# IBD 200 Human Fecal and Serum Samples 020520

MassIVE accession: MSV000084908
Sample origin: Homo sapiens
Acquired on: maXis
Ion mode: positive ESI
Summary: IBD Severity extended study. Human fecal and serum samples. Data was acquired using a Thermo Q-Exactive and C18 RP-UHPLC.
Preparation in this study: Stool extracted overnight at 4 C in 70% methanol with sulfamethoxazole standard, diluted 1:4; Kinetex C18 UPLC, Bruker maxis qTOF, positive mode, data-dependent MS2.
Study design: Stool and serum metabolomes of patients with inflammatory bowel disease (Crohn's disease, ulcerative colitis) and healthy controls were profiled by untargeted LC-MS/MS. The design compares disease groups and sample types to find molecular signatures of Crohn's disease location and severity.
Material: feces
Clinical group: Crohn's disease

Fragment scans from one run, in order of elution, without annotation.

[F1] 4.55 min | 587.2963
558.0070	3
467.2282	3
466.2263	6
465.2221	6
464.2138	12
345.1674	3
344.1684	26
343.1643	100

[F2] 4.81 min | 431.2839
411.2217	67
393.2117	82
356.2677	74
355.2550	100
119.0851	57
111.0458	83

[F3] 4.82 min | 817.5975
392.2876	2
391.2836	14
375.2769	3
374.2766	19
373.2738	74
357.2673	4
356.2664	24
355.2627	100
337.2543	4

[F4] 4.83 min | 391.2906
356.2638	19
355.2611	100
337.2497	21
319.2421	13
261.1856	10
241.1937	12
227.1789	9
227.1416	8
215.1788	12
213.1627	33
207.1372	11
205.1218	8
201.1614	11
199.1468	23
189.1279	12
185.1323	11
175.1487	11
173.1302	18
171.1140	16
161.1304	15
159.1153	32
157.1004	17
147.1163	24
145.1010	17
143.0864	8
135.1160	12
133.1020	13
131.0855	15
121.1009	20
119.0842	26
109.1003	21
107.0844	37
105.0684	22
95.0842	14
93.0692	8
81.0669	9

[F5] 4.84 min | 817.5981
391.2813	7
374.2796	16
373.2744	59
357.2680	6
356.2669	22
355.2628	100
337.2508	7
241.1878	2
213.1634	3

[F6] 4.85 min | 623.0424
558.0140	31
541.0044	10
540.0056	100
478.9908	5
477.9903	34
475.9916	11
455.9850	15
415.9713	10
413.9767	11
393.9704	18
331.9544	7

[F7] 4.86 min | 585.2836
558.0015	6
503.1950	5
466.2320	21
465.2208	51
464.2184	100
463.2050	18
462.1974	44
447.2465	7
422.2451	6
421.2405	22
418.2274	5
407.2184	7
406.2112	20
404.1941	6
392.1985	9
391.1854	9
390.1770	9
349.2078	8
348.2098	12
346.1895	21
344.1711	6
343.1626	10
333.1810	8
311.1436	5
299.1369	11
255.1180	6
133.0869	9
124.0784	8
102.0669	8
89.0587	5

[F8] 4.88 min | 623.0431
559.0237	5
558.0166	30
541.0092	13
540.0061	100
478.9908	5
477.9890	33
475.9921	16
457.9855	6
455.9859	14
415.9720	10
413.9796	13
395.9643	6
393.9703	19
351.9620	8
331.9536	9
290.9312	5

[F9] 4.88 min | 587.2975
585.2775	7
542.2631	6
466.2309	25
465.2215	54
464.2186	100
463.2573	6
463.2029	18
462.1988	31
447.2343	10
422.2324	11
421.2349	10
420.2259	6
407.2169	6
406.2130	14
405.2070	13
392.1884	11
390.1882	9
385.2246	6
362.2192	6
349.2067	6
348.2040	16
347.1907	6
346.1905	14
343.1596	12
334.1884	5
299.1396	13
297.1263	6
295.1079	5
177.1096	7
167.0891	6
133.0857	9
89.0604	8

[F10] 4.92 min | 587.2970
558.0203	2
465.2191	12
464.2140	33
463.2090	100
462.2012	98
445.2004	7
421.2267	3
420.2188	4
419.2201	22
418.2106	3
406.2054	3
405.1984	8
404.1960	25
403.1905	9
401.1908	3
391.1860	5
390.1810	22
386.1835	3
361.2108	6
360.2081	20
347.1922	5
346.1920	14
345.1763	2
344.1736	13
333.1781	3
332.1741	2
331.1648	6
299.1406	3
297.1224	6
284.1450	2
283.1422	3

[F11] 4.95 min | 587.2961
585.2654	4
465.2218	20
464.2117	58
463.2099	90
462.2015	100
448.1846	4
445.1912	14
420.2205	6
419.2208	26
418.1965	3
407.2044	4
405.2020	6
404.1964	31
403.1863	12
391.1771	8
390.1790	18
361.2130	9
360.2043	24
347.1961	3
346.1874	18
345.1837	3
344.1755	15
343.1630	9
331.1679	7
301.1516	4
300.1414	3
299.1386	4
298.1315	4
297.1237	5
283.1073	3
265.1040	3
80.9458	3

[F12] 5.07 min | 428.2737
411.2409	20
374.2757	25
373.2749	100
356.2668	53
355.2639	99
355.2228	15
354.2459	26
353.2478	37
337.2440	16
307.2441	12
247.1690	24
227.1866	12
209.1333	12
205.0886	11
189.1214	12
137.0546	15
123.0409	22

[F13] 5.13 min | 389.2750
354.2503	31
353.2464	93
335.2367	100
317.2273	44
253.1578	32
243.1381	32
241.1568	29
235.1486	32
227.1424	40
225.1632	38
223.1490	38
211.1473	43
209.1331	60
199.1476	52
197.1317	66
185.1314	40
183.1165	49
177.1251	30
175.1110	46
173.1329	26
171.1150	51
169.0992	59
159.1163	45
157.1007	68
147.1156	38
145.1004	78
143.0848	65
133.1000	85
131.0852	37
121.1016	27
119.0841	70
109.1012	43
107.0844	36
105.0688	71
95.0844	61
93.0687	39

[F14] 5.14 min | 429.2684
427.2130	100
410.2053	55
409.2051	71
353.2502	47
325.1259	27
199.1450	33
147.1198	26
145.1003	28
143.0829	25
109.1015	29

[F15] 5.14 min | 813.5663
610.2375	2
408.2821	4
407.2812	27
391.2708	5
390.2705	26
389.2675	66
374.2790	5
373.2727	14
372.2600	17
371.2571	48
356.2703	4
355.2607	13
354.2516	18
354.2185	4
353.2482	100
337.2431	2
336.2419	4
335.2359	22
273.1678	2
271.1687	11
245.1500	8
239.1328	3

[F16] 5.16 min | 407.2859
371.2556	17
354.2496	31
353.2467	100
336.2373	15
335.2375	34
317.2249	13
308.2439	27
307.2417	78
295.2020	15
285.1834	16
271.1701	22
253.1576	14
245.1556	17
244.1407	14
243.1377	87
231.1756	15
227.1423	18
225.1640	20
213.1625	48
211.1477	15
209.1314	13
199.1474	34
197.1318	38
191.1066	15
185.1311	12
171.1157	13
163.1112	13
161.1306	13
159.1158	31
157.1012	15
147.1144	22
145.1006	19
133.1008	16
119.0841	13
109.1005	20
105.0695	19

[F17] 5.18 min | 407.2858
354.2509	21
353.2455	100
335.2358	30
325.2476	11
308.2431	26
307.2436	37
285.1841	11
253.1551	13
245.1534	15
244.1402	12
243.1368	88
237.1620	12
227.1432	16
225.1645	32
225.1277	12
213.1637	54
209.1339	12
199.1466	38
197.1311	33
185.1312	17
183.1154	13
173.1317	12
171.1172	18
161.1301	17
159.1170	27
157.1008	28
147.1174	18
145.0997	37
143.0868	11
135.1167	17
121.1014	17
119.0849	22
107.0834	14
105.0688	17
95.0852	19
93.0712	11

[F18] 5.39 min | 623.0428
558.0161	29
541.0076	8
540.0056	100
478.9852	5
477.9891	39
475.9924	18
457.9827	6
455.9877	19
415.9737	9
413.9760	11
393.9691	17
353.9561	4
351.9596	7
331.9528	9
289.9433	6
269.9388	5

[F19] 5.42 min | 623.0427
559.0224	5
558.0165	39
541.0057	11
540.0065	100
477.9893	38
475.9925	16
457.9817	7
455.9847	17
415.9708	17
413.9758	15
395.9655	5
393.9699	20
353.9561	5
351.9584	8
331.9538	9
289.9476	6

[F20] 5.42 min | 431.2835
429.2610	100
391.2095	7
356.2664	19
355.2609	10
145.1002	8

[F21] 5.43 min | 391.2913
371.2546	19
356.2657	43
355.2614	100
353.2465	33
261.1833	19
259.1687	21
255.1720	14
247.1684	14
245.1540	15
237.1614	16
227.1772	20
227.1389	15
213.1627	74
211.1488	21
207.1375	16
199.1465	31
193.1205	20
187.1522	15
185.1316	22
175.1112	15
173.1331	22
171.1150	24
161.1331	31
159.1166	53
157.1005	44
147.1161	35
145.1010	47
133.1006	45
131.0852	21
121.0996	38
119.0844	39
109.0992	17
107.0843	34
105.0699	32
95.0843	21
79.0540	19

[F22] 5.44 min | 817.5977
391.2838	5
375.2797	3
374.2764	27
373.2733	95
371.2588	2
357.2696	4
356.2661	27
355.2627	100
337.2523	4

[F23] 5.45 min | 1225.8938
820.5949	3
819.5883	15
818.5859	53
817.5832	100
801.5782	2
800.5744	6
799.5728	13
781.5593	3
391.2842	6
374.2763	11
373.2737	45
356.2673	2
355.2631	11

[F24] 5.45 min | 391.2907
356.2645	24
355.2623	100
259.1682	14
254.2015	9
247.1676	13
245.1540	10
227.1786	12
227.1420	12
215.1794	14
213.1638	63
211.1482	10
207.1374	9
201.1624	8
199.1489	20
185.1312	13
183.1171	11
175.1488	11
173.1314	17
171.1160	15
161.1316	19
159.1156	39
157.1007	16
147.1164	34
145.1010	42
143.0847	13
133.1005	39
131.0848	11
121.0994	14
119.0852	30
109.1002	11
107.0844	26
105.0690	22
99.0441	11
95.0849	15
93.0698	11
81.0702	13

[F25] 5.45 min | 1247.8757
842.5732	3
841.5710	14
840.5688	50
839.5648	100
837.5470	2
835.6102	4
834.6071	2
819.5887	4
818.5881	8
817.5815	6
432.2806	6
431.2758	27
429.2605	2
427.3246	3
426.3213	6
373.2745	2

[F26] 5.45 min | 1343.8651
842.5752	3
841.5711	16
840.5674	51
839.5644	100
431.2748	3

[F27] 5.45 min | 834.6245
449.2859	3
432.2803	12
431.2763	100
430.2652	2
429.2603	9
427.3240	3
426.3211	12
391.2847	4
374.2767	8
373.2733	30
356.2678	5
355.2630	20

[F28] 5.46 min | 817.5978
391.2842	4
375.2797	3
374.2768	24
373.2735	84
371.2577	2
357.2691	4
356.2663	28
355.2629	100
337.2521	4

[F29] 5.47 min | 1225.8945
820.5873	3
819.5876	14
818.5864	49
817.5828	100
800.5797	5
799.5739	14
781.5688	3
391.2831	6
374.2777	11
373.2740	45
356.2670	3
355.2632	11

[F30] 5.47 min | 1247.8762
842.5780	3
841.5699	14
840.5688	49
839.5644	100
837.5498	3
836.6204	2
835.6116	5
819.5920	4
818.5883	12
817.5858	6
432.2807	7
431.2755	25
429.2607	2
426.3201	6

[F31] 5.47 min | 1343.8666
842.5732	4
841.5720	15
840.5688	54
839.5652	100
431.2767	3

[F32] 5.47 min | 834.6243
449.2888	3
432.2803	11
431.2762	100
429.2599	8
427.3235	5
426.3217	17
391.2826	4
374.2774	11
373.2732	36
356.2685	6
355.2636	27

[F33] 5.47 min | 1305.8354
901.5184	4
900.5287	17
899.5245	35
898.5282	47
897.5256	100
895.5065	6
862.5430	3
861.5514	6
841.5647	4
840.5672	10
839.5681	9
491.2328	11
490.2404	8
489.2359	31

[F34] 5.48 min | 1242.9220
841.5816	3
840.5665	41
839.5674	100
838.5584	2
837.5471	5
836.6127	6
835.6100	7
834.6170	22
820.5784	2
819.5905	8
818.5819	28
817.5812	50
632.9023	3
632.4121	2
432.2787	6
431.2784	22
427.3252	9
426.3206	38
391.2825	4
373.2756	5
355.2611	4

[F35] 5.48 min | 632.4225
629.2778	4
465.2390	10
447.2423	12
437.2710	6
433.2797	5
432.2765	4
431.2763	44
428.2596	7
427.2562	4
410.2559	10
391.2820	5
374.2758	14
373.2734	50
356.2632	30
355.2645	100
295.1505	4
281.1320	5
223.0974	5
123.0407	5

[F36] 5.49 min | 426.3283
411.2169	13
393.2118	9
373.2697	8
371.2550	4
356.2637	22
355.2611	100
337.2519	5
273.1829	5
259.1730	6
255.2093	4
254.2014	5
246.1517	4
245.1518	5
241.1963	4
239.1774	4
227.1821	5
215.1836	4
213.1626	8
201.1615	4
199.1479	6
161.1332	5
159.1152	6
157.1019	5
147.1170	12
145.0986	3
133.1009	6
123.0826	3
121.0999	4
119.0861	7
107.0864	4
105.0694	6
101.0598	5
95.0845	5
93.0701	3
91.0518	4
81.0702	4

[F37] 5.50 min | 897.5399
861.5416	3
492.2318	8
491.2360	35
490.2387	34
489.3163	4
489.2352	100
487.2117	10
453.2588	9
437.2164	3
432.2806	3
431.2774	18

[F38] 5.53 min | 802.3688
802.3625	23
785.3445	11
784.3425	15
772.3370	9
771.3328	25
770.3294	52
766.3253	8
754.3214	6
753.3237	27
752.3204	41
734.3110	7
710.3007	4
522.2026	5
482.1670	5
363.1154	27
362.1125	100
347.1076	9
313.1805	4
193.1227	9
189.0915	9
179.1047	11
167.0690	5
163.1062	5
161.0946	11
153.0903	8
147.1161	5
139.0752	8
135.0791	5
133.0999	6
123.0794	7
121.0633	7
109.0639	8
107.0849	10
95.0848	5
95.0483	4
93.0693	5

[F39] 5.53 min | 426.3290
411.2263	6
356.2657	25
355.2623	100
337.2574	5
261.1895	6
254.2090	9
247.1679	5
245.1539	10
237.1579	8
227.1742	6
217.0433	6
215.1761	5
213.1621	14
199.1508	8
185.1351	13
159.1207	18
147.1185	12
145.1000	10
133.1013	10
131.0850	8
119.0843	5
101.0610	6
91.0522	6
85.0651	10
81.0694	6

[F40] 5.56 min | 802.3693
785.3611	3
784.3420	10
772.3301	6
771.3314	29
770.3282	64
753.3165	9
752.3165	17
734.3080	3
482.1690	5
364.1161	3
363.1155	17
362.1149	100
361.0838	9
355.2677	4
347.1038	4
331.1852	4
207.1011	5
195.1038	4
191.1053	3
189.0887	4
179.1061	7
175.1114	4
161.0953	6
153.0882	6
149.0590	8
147.1175	5
137.0928	5
135.0798	4
133.1003	5
125.0970	3
123.0784	4
121.0622	4
111.0818	3
109.0630	4
107.0834	9
93.0702	3
